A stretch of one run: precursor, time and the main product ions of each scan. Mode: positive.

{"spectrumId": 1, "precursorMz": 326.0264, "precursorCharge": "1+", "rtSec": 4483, "mass": [150.0853, 153.0992, 165.1155, 166.1373, 167.0728, 182.1443, 183.0671, 208.2453, 239.2128, 241.2692, 251.1897, 253.2351, 263.1731, 266.0798, 267.0612, 268.2446, 269.1740, 270.2157, 277.2840, 280.3219, 281.1315, 284.2934, 289.3487, 290.2403, 298.2872, 307.3051, 308.3118, 309.2949], "height": [67, 77, 120, 69, 86, 143, 112, 98, 85, 74, 115, 69, 74, 609, 97, 120, 108, 200, 138, 300, 103, 204, 106, 401, 115, 717, 999, 536]}

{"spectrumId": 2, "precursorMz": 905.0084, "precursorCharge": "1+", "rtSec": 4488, "mass": [528.3743, 603.8218, 604.8571, 605.9194, 694.5933, 886.2895, 887.0317, 888.0512], "height": [38, 67, 53, 93, 42, 81, 135, 999]}

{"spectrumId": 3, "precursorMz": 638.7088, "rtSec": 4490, "mass": [325.3748, 353.3888, 354.4172, 357.4347, 358.3881, 619.7926, 620.8092, 621.7504], "height": [162, 186, 70, 153, 73, 434, 999, 125]}

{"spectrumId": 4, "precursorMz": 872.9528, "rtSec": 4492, "mass": [184.0483, 345.4088, 479.6611, 561.6555, 567.3450, 573.6758, 575.6641, 584.5809, 589.8422, 594.5600, 602.7938, 603.7162, 607.0120, 636.8662, 689.5714, 719.0217, 773.9706, 803.8876, 809.3651, 813.7509, 814.8687, 815.5300, 837.0330, 838.1376, 842.8888, 844.1961, 855.0861, 856.0321], "height": [149, 56, 55, 70, 96, 61, 89, 62, 90, 71, 137, 96, 52, 330, 107, 61, 63, 62, 103, 185, 125, 69, 52, 307, 55, 92, 999, 652]}

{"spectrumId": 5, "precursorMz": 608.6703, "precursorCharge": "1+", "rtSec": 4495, "mass": [296.3559, 297.3363, 590.7819, 591.7937], "height": [255, 32, 999, 367]}

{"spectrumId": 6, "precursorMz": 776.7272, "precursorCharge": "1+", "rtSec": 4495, "mass": [100.0135, 124.9608, 148.8925, 184.0732, 188.9724, 278.7833, 292.0304, 385.2738, 418.8052, 464.2505, 472.6629, 654.8207], "height": [54, 55, 62, 999, 73, 61, 68, 135, 64, 64, 67, 59]}

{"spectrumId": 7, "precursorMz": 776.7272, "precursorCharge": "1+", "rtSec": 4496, "mass": [369.3863, 392.3940, 652.7950, 758.9154, 759.8568], "height": [999, 68, 39, 74, 224]}

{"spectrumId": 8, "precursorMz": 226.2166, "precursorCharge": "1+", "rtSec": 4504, "mass": [72.0585, 86.0904, 94.0397, 100.1374, 110.0259, 141.1268, 152.1199, 153.0679, 154.1995, 155.1779, 156.0365, 166.1824, 167.0793, 180.1064, 183.0522, 184.1745, 190.1606, 196.1187, 208.2573, 209.2183], "height": [358, 373, 50, 229, 32, 56, 39, 92, 32, 54, 46, 999, 81, 75, 91, 41, 52, 42, 679, 234]}

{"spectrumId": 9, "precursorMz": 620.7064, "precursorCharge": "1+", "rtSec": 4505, "mass": [619.6934, 620.7059, 620.8851, 620.9284, 620.9717], "height": [138, 999, 5, 5, 5]}

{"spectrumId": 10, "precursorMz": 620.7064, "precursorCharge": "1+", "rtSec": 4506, "mass": [602.8724, 603.6508], "height": [999, 782]}

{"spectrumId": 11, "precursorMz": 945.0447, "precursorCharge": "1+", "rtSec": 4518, "mass": [824.0342, 841.7072, 882.2487, 886.0477, 902.2670, 926.3015, 927.8316], "height": [52, 41, 30, 35, 30, 97, 999]}

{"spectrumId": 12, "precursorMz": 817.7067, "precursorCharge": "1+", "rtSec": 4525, "mass": [184.0331, 185.0180, 186.0838, 799.8308, 800.8554], "height": [999, 245, 82, 359, 50]}

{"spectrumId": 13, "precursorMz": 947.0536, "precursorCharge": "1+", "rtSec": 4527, "mass": [564.8409, 591.8819, 592.8300, 593.7592, 606.6068, 634.6877, 641.4174, 664.7038, 665.8551, 675.6893, 695.3625, 741.8445, 783.6969, 809.8285, 811.0361, 861.7972, 884.0511, 885.9590, 886.9671, 888.0324, 889.0370, 899.0994, 902.7885, 927.9356, 929.0032, 930.0626, 939.2364, 947.0604], "height": [60, 72, 59, 118, 54, 43, 85, 50, 41, 50, 48, 38, 37, 114, 45, 65, 63, 38, 164, 92, 43, 39, 38, 43, 400, 999, 61, 431]}

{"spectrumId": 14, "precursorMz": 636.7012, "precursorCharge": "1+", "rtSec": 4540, "mass": [324.3918, 352.4254, 538.7235, 566.7576, 618.7900, 619.7857], "height": [237, 253, 36, 40, 999, 300]}

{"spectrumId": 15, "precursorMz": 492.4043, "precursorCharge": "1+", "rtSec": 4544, "mass": [143.1597, 170.1684, 240.1855, 250.2399, 270.3357, 291.3578, 313.3710, 325.2784, 362.1424, 366.4502, 380.4241, 382.2914, 389.3214, 395.4586, 405.2667, 408.3423, 428.4824, 432.3537, 433.7296, 446.8795, 447.5109, 450.3094, 456.8093, 474.5623, 475.4552, 483.7456], "height": [33, 43, 89, 73, 179, 41, 74, 35, 59, 39, 42, 34, 45, 39, 33, 37, 38, 116, 67, 228, 537, 48, 69, 999, 489, 177]}

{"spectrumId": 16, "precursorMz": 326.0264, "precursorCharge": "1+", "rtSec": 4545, "mass": [132.1366, 138.0705, 140.1856, 206.2310, 209.1451, 210.2536, 211.1246, 224.1196, 238.2223, 248.2669, 250.2749, 253.1519, 255.2962, 256.3018, 262.7919, 265.1727, 266.1649, 267.1709, 268.0501, 283.1920, 284.2729, 289.2936, 290.2632, 292.2841, 307.3386, 308.2496, 309.2883, 311.1888], "height": [122, 51, 55, 39, 45, 40, 35, 92, 67, 41, 117, 84, 42, 77, 142, 141, 376, 223, 161, 71, 163, 285, 92, 103, 391, 999, 384, 77]}

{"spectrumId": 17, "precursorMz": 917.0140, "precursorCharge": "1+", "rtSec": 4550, "mass": [189.0281, 283.2769, 353.7121, 393.3748, 497.5081, 590.6796, 591.6651, 608.7787, 648.6207, 650.9253, 656.0153, 662.0318, 702.1943, 734.7543, 768.1098, 797.7693, 813.5098, 832.5105, 851.3701, 857.1444, 869.0097, 880.8193, 881.9458, 882.9135, 888.0962, 898.9749, 900.0557, 901.0881], "height": [59, 59, 71, 87, 71, 109, 94, 58, 58, 87, 70, 68, 107, 93, 65, 90, 61, 91, 155, 166, 62, 130, 89, 61, 68, 728, 999, 132]}

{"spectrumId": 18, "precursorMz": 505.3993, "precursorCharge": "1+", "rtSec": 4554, "mass": [139.1431, 211.0229, 251.9242, 267.1610, 283.2286, 321.3518, 340.1771, 347.3583, 357.1814, 377.3529, 381.2238, 387.2957, 421.4189, 427.7258, 429.0984, 446.6716, 463.2366, 478.1923, 487.4562, 488.3598, 496.9336, 497.5827], "height": [61, 39, 47, 42, 45, 82, 42, 46, 54, 38, 32, 38, 81, 51, 71, 51, 53, 44, 999, 89, 487, 63]}

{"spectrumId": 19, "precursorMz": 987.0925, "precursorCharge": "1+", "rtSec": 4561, "mass": [279.3149, 309.1580, 473.0901, 601.5202, 647.6166, 661.7946, 674.4741, 703.5703, 814.1962, 868.9819, 925.8650, 926.8231, 928.5333, 941.1947, 951.0001, 959.0315, 969.3222, 970.1327], "height": [38, 77, 59, 118, 74, 87, 95, 53, 65, 97, 161, 174, 148, 35, 156, 156, 606, 999]}

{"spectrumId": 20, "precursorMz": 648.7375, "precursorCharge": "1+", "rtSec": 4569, "mass": [647.7251, 648.3688, 648.4293, 648.5134, 648.5654, 648.7366], "height": [387, 7, 6, 8, 5, 999]}

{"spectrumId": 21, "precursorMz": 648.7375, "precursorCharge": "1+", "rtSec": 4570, "mass": [630.7126], "height": [999]}

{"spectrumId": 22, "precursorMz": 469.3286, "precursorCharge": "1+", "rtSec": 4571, "mass": [213.1945, 253.1445, 287.1449, 329.1488, 339.2628, 409.3093, 410.1873, 411.4385, 413.4898, 423.4498, 426.6958, 427.3782, 432.3969, 439.6655, 444.7903, 451.4865, 452.4653, 460.3156, 461.0697], "height": [62, 32, 72, 142, 48, 351, 52, 91, 47, 53, 30, 36, 57, 210, 38, 748, 999, 248, 56]}

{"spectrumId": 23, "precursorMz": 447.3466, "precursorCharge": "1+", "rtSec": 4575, "mass": [85.0407, 99.0342, 141.0177, 148.9364, 289.0581, 307.2453, 429.4566], "height": [259, 221, 767, 104, 999, 367, 45]}

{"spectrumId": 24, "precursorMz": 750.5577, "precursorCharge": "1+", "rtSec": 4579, "mass": [184.0433, 291.2910, 300.3245, 301.3720, 302.3455, 338.4013, 364.3311, 365.2624, 379.3643, 386.3707, 387.3472, 390.3207, 392.4328, 423.1506, 493.4391, 512.5255, 609.4286, 626.6021, 661.9088, 662.8667, 679.8453, 687.8439, 690.7562, 704.4966, 715.2862, 720.4064, 732.7656, 733.7719], "height": [105, 67, 999, 538, 248, 193, 416, 76, 59, 63, 65, 407, 87, 67, 59, 77, 206, 121, 158, 151, 118, 137, 75, 94, 72, 85, 464, 252]}

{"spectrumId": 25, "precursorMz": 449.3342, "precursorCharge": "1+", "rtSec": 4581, "mass": [86.0907, 99.0183, 100.1295, 132.0564, 141.1212, 143.1610, 149.1140, 191.0872, 203.1875, 212.1743, 277.1966, 289.1096, 290.2596, 291.1218, 297.2336, 307.3127, 308.3086, 309.3172, 337.1922, 355.3675, 369.1517, 385.3720, 388.8080, 391.3976, 403.4742, 431.4789, 432.3111, 433.3109], "height": [197, 199, 108, 69, 571, 80, 175, 79, 67, 70, 81, 383, 825, 412, 95, 106, 276, 408, 59, 96, 70, 105, 99, 121, 65, 999, 122, 145]}

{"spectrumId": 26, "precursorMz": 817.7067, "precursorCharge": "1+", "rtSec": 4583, "mass": [183.9867, 184.9712, 186.0678, 607.5547, 795.2343, 795.9661, 799.7647], "height": [999, 310, 52, 33, 60, 43, 415]}

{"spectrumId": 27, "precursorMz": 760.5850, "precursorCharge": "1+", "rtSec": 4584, "mass": [184.0620, 504.4257, 742.9081, 743.6937], "height": [999, 51, 58, 57]}

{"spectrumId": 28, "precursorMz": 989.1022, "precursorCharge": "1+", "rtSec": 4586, "mass": [237.2552, 352.3457, 504.4056, 606.9420, 616.7071, 633.7432, 678.8070, 700.0527, 702.5107, 730.1188, 761.6594, 811.7642, 861.9178, 869.0543, 892.2358, 901.5347, 903.9653, 912.1973, 913.5809, 914.6925, 930.9584, 952.9999, 953.9954, 955.1583, 969.1622, 970.9084, 972.2210, 972.8748], "height": [197, 188, 204, 401, 258, 408, 275, 357, 241, 191, 192, 378, 555, 265, 251, 211, 582, 337, 386, 392, 210, 527, 342, 214, 252, 266, 999, 271]}

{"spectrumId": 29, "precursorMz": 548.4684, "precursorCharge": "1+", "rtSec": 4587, "mass": [228.1845, 264.2145, 293.3612, 302.2768, 305.1491, 306.2008, 362.2544, 417.2779, 418.4441, 419.4218, 430.5272, 436.3615, 463.5569, 470.3409, 471.3267, 472.2431, 474.3266, 475.4434, 476.2905, 489.2202, 491.3060, 513.5129, 518.9163, 520.4863, 530.4687, 531.6131, 532.4985, 540.2503], "height": [37, 40, 33, 46, 115, 124, 63, 107, 56, 53, 36, 67, 67, 69, 52, 33, 78, 999, 34, 142, 44, 42, 39, 89, 516, 520, 54, 291]}

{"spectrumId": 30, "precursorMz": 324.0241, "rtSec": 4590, "mass": [98.1297, 99.1317, 164.1832, 168.1860, 179.0434, 182.1123, 184.1768, 199.0681, 201.1036, 205.1876, 246.1119, 260.2696, 264.1506, 265.0130, 267.1879, 269.2757, 279.2961, 282.2642, 288.3055, 295.3060, 305.3099, 306.3311, 307.3498], "height": [33, 42, 36, 43, 139, 54, 89, 37, 47, 48, 83, 48, 360, 59, 48, 54, 30, 72, 105, 232, 391, 999, 273]}

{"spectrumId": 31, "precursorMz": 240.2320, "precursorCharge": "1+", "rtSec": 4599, "mass": [100.0407, 128.0397, 134.0300, 136.1102, 140.0816, 150.1327, 152.0667, 156.1075, 162.1771, 169.0585, 177.0636, 182.0144, 194.1841, 195.1760, 197.0461, 198.1790, 200.0273, 205.0598, 212.2724, 222.2058, 223.1660], "height": [269, 67, 59, 65, 58, 68, 85, 38, 32, 74, 63, 999, 289, 77, 310, 206, 49, 42, 232, 909, 866]}

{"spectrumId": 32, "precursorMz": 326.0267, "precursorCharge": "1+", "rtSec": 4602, "mass": [112.1249, 119.0325, 124.0745, 132.1504, 164.0055, 166.1989, 173.1387, 179.1912, 182.1057, 183.1648, 221.0542, 226.1342, 228.0438, 263.2781, 265.9960, 267.0669, 268.2088, 273.1775, 279.3243, 282.1795, 284.3040, 290.2166, 291.1343, 308.2175, 309.3129], "height": [36, 32, 35, 55, 49, 32, 68, 68, 136, 154, 95, 37, 33, 107, 289, 255, 108, 58, 56, 39, 60, 39, 97, 999, 334]}

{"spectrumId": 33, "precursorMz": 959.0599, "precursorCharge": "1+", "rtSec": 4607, "mass": [128.0260, 153.0499, 156.1568, 156.8219, 354.9275, 646.7230, 697.8635, 869.4412, 942.0483, 959.0615], "height": [23, 27, 30, 24, 22, 117, 24, 27, 31, 999]}

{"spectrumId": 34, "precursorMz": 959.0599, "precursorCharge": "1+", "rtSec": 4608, "mass": [325.4013, 532.6309, 550.7113, 616.8685, 632.8062, 646.8442, 647.9327, 650.9720, 659.6996, 662.7247, 688.0052, 688.7842, 836.9584, 867.9973, 874.8002, 881.1274, 913.1354, 914.9512, 924.3203, 926.4028, 930.4604, 941.0828, 942.1955], "height": [32, 40, 47, 53, 149, 412, 152, 91, 42, 57, 32, 47, 45, 35, 34, 37, 92, 62, 36, 36, 52, 571, 999]}

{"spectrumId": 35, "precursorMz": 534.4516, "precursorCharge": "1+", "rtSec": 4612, "mass": [148.0171, 199.0742, 219.1929, 256.2297, 263.0172, 279.1669, 296.2823, 311.2181, 322.2482, 355.8319, 365.4114, 392.4182, 437.4380, 446.3581, 447.4986, 449.3135, 474.1716, 475.4347, 476.4927, 478.7808, 482.9236, 488.0103, 499.4478, 500.4764, 506.5898, 516.4224, 517.4619, 526.5092], "height": [66, 54, 52, 57, 69, 59, 78, 91, 69, 56, 50, 90, 81, 49, 270, 174, 69, 153, 294, 53, 179, 95, 100, 143, 120, 999, 722, 112]}

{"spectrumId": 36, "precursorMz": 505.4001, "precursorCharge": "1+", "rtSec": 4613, "mass": [154.0609, 159.9849, 197.1597, 205.1130, 224.1769, 234.2185, 261.1777, 319.2871, 335.3190, 345.4232, 371.2551, 377.2972, 387.3383, 392.3320, 403.4432, 404.2707, 411.6912, 419.4529, 428.3961, 445.3985, 447.2630, 459.5097, 463.4097, 469.5262, 477.7253, 487.5025, 488.3801, 496.9640], "height": [57, 53, 64, 54, 64, 63, 51, 62, 53, 49, 67, 59, 75, 53, 75, 56, 50, 53, 139, 59, 119, 73, 144, 246, 133, 999, 261, 132]}

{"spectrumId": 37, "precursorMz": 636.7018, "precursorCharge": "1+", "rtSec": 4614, "mass": [324.3824, 325.3846, 356.3968, 581.3398, 618.8234, 619.7978], "height": [221, 36, 40, 31, 999, 309]}

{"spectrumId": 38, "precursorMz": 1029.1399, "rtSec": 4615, "mass": [223.1646, 265.1835, 435.8022, 530.7757, 602.9298, 631.6442, 681.8019, 689.7180, 774.7236, 783.9025, 799.7999, 801.4575, 809.7528, 828.9923, 829.7856, 897.1315, 910.5728, 943.8145, 965.0624, 966.8350, 969.9517, 979.3898, 981.4965, 993.9734, 996.4336, 1010.5467, 1011.1840, 1012.2733], "height": [114, 273, 130, 197, 129, 135, 232, 224, 184, 135, 135, 110, 104, 119, 199, 104, 283, 509, 150, 248, 250, 139, 213, 268, 121, 324, 799, 999]}

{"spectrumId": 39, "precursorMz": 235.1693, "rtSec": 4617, "mass": [118.0457, 147.1464, 175.2171, 177.1591, 192.9982, 217.2122], "height": [999, 58, 82, 71, 95, 369]}

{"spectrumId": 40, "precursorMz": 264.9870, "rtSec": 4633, "mass": [132.1382, 133.1419, 221.9923, 222.9768, 223.9781, 224.9789, 264.9867], "height": [32, 38, 99, 999, 728, 413, 352]}

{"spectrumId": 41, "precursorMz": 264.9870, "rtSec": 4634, "mass": [86.0302, 100.9811, 123.0964, 125.0056, 132.1151, 133.0942, 134.1276, 149.0689, 150.1551, 167.0721, 177.1061, 181.0921, 187.1336, 204.1884, 205.2539, 219.1307, 221.0767, 223.2332, 246.2610, 247.2177, 250.2854], "height": [70, 30, 63, 43, 999, 949, 144, 95, 53, 39, 80, 114, 96, 103, 75, 153, 70, 143, 220, 672, 55]}

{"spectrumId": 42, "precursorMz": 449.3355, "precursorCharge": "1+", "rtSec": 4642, "mass": [85.0683, 137.0258, 141.1419, 149.0507, 167.0378, 183.1892, 237.1609, 240.2842, 290.3330, 291.2545, 295.3390, 296.3623, 307.1951, 308.3215, 309.2855, 333.1861, 370.2093, 375.4175, 387.7665, 391.3864, 393.3538, 407.4030, 414.7053, 426.3495, 432.5130, 433.2200, 434.1998, 440.1241], "height": [534, 77, 874, 92, 63, 152, 70, 72, 538, 999, 71, 64, 69, 617, 344, 72, 55, 69, 69, 413, 68, 144, 84, 62, 364, 312, 103, 171]}

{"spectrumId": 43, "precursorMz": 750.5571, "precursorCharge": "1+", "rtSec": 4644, "mass": [184.0895, 306.2340, 361.3583, 364.2946, 372.0159, 390.3908, 392.4391, 481.7364, 507.4742, 519.6989, 522.6610, 523.4414, 534.5991, 562.4768, 586.6093, 598.6917, 617.6937, 626.8486, 627.7131, 651.6094, 662.0201, 671.8425, 672.5971, 690.8520, 692.7773, 732.1757, 732.8592, 733.9559], "height": [446, 103, 177, 282, 76, 499, 274, 69, 217, 155, 240, 132, 121, 76, 87, 73, 68, 414, 117, 118, 161, 196, 83, 249, 81, 187, 999, 154]}

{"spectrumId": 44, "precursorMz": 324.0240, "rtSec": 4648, "mass": [154.0717, 169.1857, 175.0991, 179.9881, 181.1658, 189.1233, 207.2198, 210.2690, 211.1282, 211.8941, 218.0309, 219.2535, 235.2358, 237.0498, 243.2794, 248.1389, 261.1175, 264.1634, 265.1495, 266.0695, 279.2493, 282.2308, 288.2648, 295.2270, 296.3612, 305.3647, 306.3143, 307.2958], "height": [54, 60, 47, 93, 56, 57, 47, 95, 71, 50, 43, 51, 94, 95, 53, 52, 48, 183, 238, 129, 82, 75, 264, 63, 79, 172, 999, 89]}

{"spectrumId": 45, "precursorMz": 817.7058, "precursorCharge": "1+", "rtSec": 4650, "mass": [183.9984, 185.0291, 186.0469, 729.7463, 758.8035, 794.8478, 799.8208], "height": [999, 223, 40, 31, 34, 32, 349]}

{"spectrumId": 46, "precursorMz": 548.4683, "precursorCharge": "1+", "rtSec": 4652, "mass": [221.2444, 247.2859, 251.2671, 298.7737, 305.2384, 306.2756, 352.9218, 365.3477, 373.4236, 389.2695, 418.3441, 419.4690, 439.5291, 474.4730, 475.4906, 476.2484, 488.4165, 489.5959, 490.5011, 492.4287, 502.7447, 504.6966, 512.6520, 513.6042, 529.7678, 530.6988, 531.6461, 540.2048], "height": [38, 47, 37, 67, 292, 192, 71, 54, 39, 39, 61, 171, 70, 190, 999, 112, 112, 207, 162, 44, 67, 104, 45, 95, 104, 582, 370, 254]}

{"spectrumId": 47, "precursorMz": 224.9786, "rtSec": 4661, "mass": [85.0390, 99.1297, 111.1142, 123.1332, 124.1104, 132.8371, 137.0334, 141.1786, 151.0643, 154.9936, 163.1180, 165.1784, 166.1992, 168.0618, 169.0304, 179.1129, 182.1043, 183.2165, 183.9619, 196.2131, 197.0720, 207.1827], "height": [34, 165, 75, 128, 61, 62, 38, 144, 42, 57, 44, 161, 99, 52, 52, 316, 53, 75, 108, 54, 166, 999]}

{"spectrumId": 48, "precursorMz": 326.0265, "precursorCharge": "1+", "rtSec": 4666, "mass": [88.0366, 134.0551, 140.9330, 175.0088, 197.1714, 205.1387, 207.2646, 209.9265, 212.0782, 213.1654, 225.2564, 226.2574, 234.1920, 238.2480, 241.0950, 254.0202, 262.2573, 265.2078, 266.0535, 267.0897, 271.3244, 284.2077, 289.2214, 290.2643, 298.2514, 307.2064, 308.2352, 309.2940], "height": [73, 164, 90, 106, 63, 65, 117, 142, 177, 101, 88, 61, 74, 128, 167, 87, 181, 144, 579, 616, 88, 200, 253, 412, 240, 372, 999, 600]}

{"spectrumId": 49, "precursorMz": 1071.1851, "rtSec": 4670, "mass": [311.3054, 459.6785, 524.5735, 526.2920, 552.3035, 575.5253, 589.4402, 694.4329, 773.8896, 816.0176, 840.6136, 855.0260, 866.8999, 889.1013, 895.1400, 901.9800, 908.2914, 922.1113, 955.7905, 983.7522, 986.1571, 1009.3126, 1012.8797, 1014.0438, 1018.2156, 1035.2920, 1053.4999, 1054.3501], "height": [573, 177, 308, 184, 207, 144, 140, 266, 243, 237, 106, 104, 380, 146, 169, 189, 314, 470, 151, 389, 384, 687, 266, 999, 413, 138, 914, 999]}

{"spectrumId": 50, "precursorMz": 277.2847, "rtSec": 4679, "mass": [146.1608, 203.1395, 219.2098, 235.0549, 249.1969, 259.3065, 260.2098], "height": [999, 31, 40, 50, 38, 127, 73]}

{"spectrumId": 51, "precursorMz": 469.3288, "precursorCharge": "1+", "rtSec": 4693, "mass": [213.1150, 258.1783, 280.2937, 327.2592, 329.3101, 330.0880, 363.6602, 383.1822, 384.2770, 391.3997, 399.3622, 409.2617, 410.3713, 411.3986, 423.6526, 424.9730, 430.4782, 431.4291, 433.5035, 438.4580, 439.3708, 440.0794, 450.4887, 451.4041, 452.3588, 453.2824, 460.7993], "height": [106, 67, 38, 71, 231, 41, 31, 40, 56, 99, 51, 456, 172, 131, 30, 36, 54, 37, 86, 49, 170, 54, 132, 648, 999, 36, 172]}

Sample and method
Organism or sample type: Homo sapiens
Acquired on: LTQ Orbitrap Velos
Time: 12 h
Material: primary lung fibroblasts
Treatment: icMERS-CoV infection
Method: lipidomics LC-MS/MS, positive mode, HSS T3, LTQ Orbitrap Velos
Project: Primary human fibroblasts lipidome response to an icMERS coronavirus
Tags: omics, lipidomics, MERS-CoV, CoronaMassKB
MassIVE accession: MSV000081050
